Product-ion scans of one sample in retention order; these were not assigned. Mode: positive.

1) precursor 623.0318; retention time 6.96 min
540.004 100
623.031 93
477.986 36
558.016 30
475.990 26
393.964 24
455.981 16
331.946 15
413.970 13
541.009 12

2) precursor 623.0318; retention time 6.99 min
540.004 100
623.032 84
477.984 35
558.018 26
475.989 26
393.964 20
455.982 19
413.971 16
331.943 14
415.966 12

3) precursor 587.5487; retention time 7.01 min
587.548 100
519.260 40
520.257 17
172.959 4
184.872 4
585.527 3
585.446 3
346.779 3
585.478 3
104.965 3

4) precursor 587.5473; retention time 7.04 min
587.548 100
519.259 38
520.264 14
184.870 5
521.263 3
558.011 2
585.445 2
284.798 2
226.859 2
172.959 1

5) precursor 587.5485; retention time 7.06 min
587.549 100
519.258 33
520.259 11
184.870 6
585.440 2
104.963 2
266.877 1
172.960 1
521.277 1
107.941 1

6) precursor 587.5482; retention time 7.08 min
587.548 100
519.257 23
520.260 10
184.868 3
585.431 2
521.261 1
200.936 1
172.959 1
104.965 1
558.021 1

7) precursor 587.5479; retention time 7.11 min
587.548 100
519.259 23
520.261 7
184.869 2
585.429 1
104.964 1
230.920 1
521.264 1
242.833 1
90.946 1

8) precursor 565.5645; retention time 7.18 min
310.298 100
282.266 93
311.301 23
309.315 19
327.329 18
299.293 14
281.281 14
283.270 13
184.869 12
563.372 9

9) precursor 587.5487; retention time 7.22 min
587.547 100
519.257 11
520.260 2
184.869 2
521.268 1
585.461 1
585.529 1
172.961 1

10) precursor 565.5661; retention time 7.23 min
310.300 100
282.267 85
311.303 24
299.296 22
184.868 21
283.272 16
327.327 15
309.315 13
281.283 13
90.946 10

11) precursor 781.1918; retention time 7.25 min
781.191 100
104.963 5
214.952 5
184.868 5
779.524 4
587.566 4
299.047 4
356.058 3
778.586 3

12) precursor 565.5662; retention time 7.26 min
282.266 100
310.299 96
283.269 22
311.305 21
281.284 19
327.327 18
184.870 13
172.956 11
299.294 10
309.314 10

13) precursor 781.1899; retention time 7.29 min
781.188 100
116.116 11
587.551 6
214.953 6
252.862 5
355.067 5
184.870 5
346.781 5
519.267 4

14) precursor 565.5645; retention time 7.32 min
282.267 100
310.299 89
311.301 19
281.286 18
299.294 16
283.267 15
327.325 12
309.316 11
186.974 9
90.947 8

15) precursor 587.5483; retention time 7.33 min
587.547 100
519.260 10
520.265 3
184.868 1
521.260 1

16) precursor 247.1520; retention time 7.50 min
124.061 100
148.064 17
107.032 14
165.093 5
83.029 5
125.067 3
189.092 3
66.001 2

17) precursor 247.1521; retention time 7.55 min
124.061 100
148.063 22
165.093 11
107.035 10
125.066 4
189.093 2
83.030 2
176.990 2

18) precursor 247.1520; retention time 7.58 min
124.061 100
148.064 24
107.032 12
165.093 6
189.094 4
83.030 4

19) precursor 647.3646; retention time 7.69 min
647.363 100
184.868 5
158.943 3
186.975 3
172.959 3
214.949 2
240.954 2
645.486 2
645.345 2
90.946 2

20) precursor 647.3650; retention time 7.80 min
647.365 100
608.419 6
172.959 2
158.942 2
240.952 2
186.975 2
609.422 2
645.526 2
295.078 1
184.870 1

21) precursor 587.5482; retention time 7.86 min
587.548 100
519.260 52
520.261 21
521.265 4
214.952 4
585.448 4
172.960 4
200.934 3
186.977 3
585.531 2

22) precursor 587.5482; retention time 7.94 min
587.549 100
519.260 68
520.263 31
585.449 15
585.530 4
172.959 4
104.967 3
184.870 2
200.930 2
186.976 2

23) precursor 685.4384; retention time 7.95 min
685.438 100
519.255 1

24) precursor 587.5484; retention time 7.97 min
587.548 100
519.259 57
520.263 21
585.448 8
521.267 5
585.527 3
186.977 2
172.958 2
104.964 2
200.933 2

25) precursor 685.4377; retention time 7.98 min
685.438 100
519.261 1

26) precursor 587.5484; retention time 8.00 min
587.548 100
519.260 58
520.261 17
585.448 13
104.964 4
521.261 3
186.976 3
585.523 3
200.936 2
172.959 2

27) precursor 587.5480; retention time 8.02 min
587.549 100
519.259 57
520.263 23
585.453 8
521.273 3
176.996 3
172.959 3
585.519 2
158.940 2
104.962 2

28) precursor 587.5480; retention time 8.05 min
587.550 100
519.259 79
520.265 20
585.447 13
585.526 6
521.265 5
172.959 4
90.946 4
104.963 2
123.017 2

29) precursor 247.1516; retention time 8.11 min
124.062 100
148.064 29
165.092 11
107.034 10
83.029 7
125.064 6
176.994 3

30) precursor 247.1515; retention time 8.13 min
124.061 100
148.064 29
165.093 12
125.066 4
189.093 3
83.031 3
149.068 3
107.034 3

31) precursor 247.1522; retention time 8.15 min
124.061 100
148.063 26
107.033 11
165.091 9
125.066 5
83.027 4

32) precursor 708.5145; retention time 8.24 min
495.263 100
551.327 89
607.393 81
663.457 62
608.394 40
496.267 35
552.335 35
664.462 28
439.203 18
609.397 12

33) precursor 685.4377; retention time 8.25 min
685.438 100

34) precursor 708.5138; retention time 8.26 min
551.328 100
495.264 86
607.390 68
663.455 51
608.394 41
552.329 31
496.267 28
664.458 26
439.200 19
665.460 7

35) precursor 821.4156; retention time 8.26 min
685.437 100
686.440 54
687.442 13

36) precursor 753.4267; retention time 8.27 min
685.437 100
686.441 46
88.082 13
687.447 11
519.254 2
688.449 2

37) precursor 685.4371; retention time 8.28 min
685.437 100

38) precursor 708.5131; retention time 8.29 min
551.327 100
495.264 94
607.390 84
663.454 57
552.330 47
608.395 40
496.264 32
664.457 30
439.199 15
440.206 7

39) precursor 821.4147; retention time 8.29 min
685.437 100
686.440 48
687.443 12

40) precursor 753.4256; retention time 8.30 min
685.437 100
686.440 49
687.443 13
88.082 12
688.441 2

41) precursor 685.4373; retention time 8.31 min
685.437 100

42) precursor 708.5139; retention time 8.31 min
495.262 100
551.326 88
607.391 75
663.455 41
552.330 35
608.394 32
496.266 29
439.200 23
664.458 21
553.332 8

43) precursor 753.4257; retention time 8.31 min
685.437 100
686.441 52
88.082 12
687.445 9
688.448 2

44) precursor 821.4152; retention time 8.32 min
685.438 100
686.440 52
687.445 12

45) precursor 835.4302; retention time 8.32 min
685.437 100
686.441 53
687.445 11
173.058 3

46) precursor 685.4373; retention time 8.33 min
685.437 100

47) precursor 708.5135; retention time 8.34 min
551.327 100
495.263 98
607.391 84
663.454 53
552.330 41
608.394 34
496.266 30
664.456 26
439.199 20
553.330 8

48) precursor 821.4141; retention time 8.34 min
685.437 100
686.441 52
687.446 10

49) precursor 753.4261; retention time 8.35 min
685.437 100
686.441 46
687.444 11
88.082 10

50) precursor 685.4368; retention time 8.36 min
685.437 100

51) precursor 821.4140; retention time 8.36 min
685.436 100
686.439 54
687.443 13
688.441 2

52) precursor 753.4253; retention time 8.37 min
685.436 100
686.439 50
687.444 10
88.082 9

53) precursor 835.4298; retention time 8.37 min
685.436 100
686.440 51
687.443 11
173.058 2

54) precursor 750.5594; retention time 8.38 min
685.436 100
686.440 36
88.082 11
687.444 7

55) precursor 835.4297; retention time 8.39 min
685.437 100
686.440 50
687.443 10
173.057 3

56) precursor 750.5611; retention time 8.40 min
685.437 100
686.440 33
88.082 11
687.443 7

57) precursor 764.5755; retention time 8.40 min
685.437 100
102.099 95
686.438 30
101.043 14
103.103 7
687.442 4
102.045 2

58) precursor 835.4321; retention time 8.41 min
685.437 100
686.442 54
687.442 12
173.059 3
688.445 2

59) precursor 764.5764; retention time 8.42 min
685.438 100
102.099 90
686.440 32
101.043 21
103.102 6
687.449 4

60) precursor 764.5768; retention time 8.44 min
685.437 100
102.099 100
686.443 36
101.043 22
103.102 8
687.451 7

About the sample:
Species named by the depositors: Skin microbe isolates
MS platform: impact HD
Material: culture extract of skin isolate
Extract: SPE HLB, 100% MeOH elution
Setting: human skin isolate
Medium: TSB
Title: Human Skin Microbiome Isolates
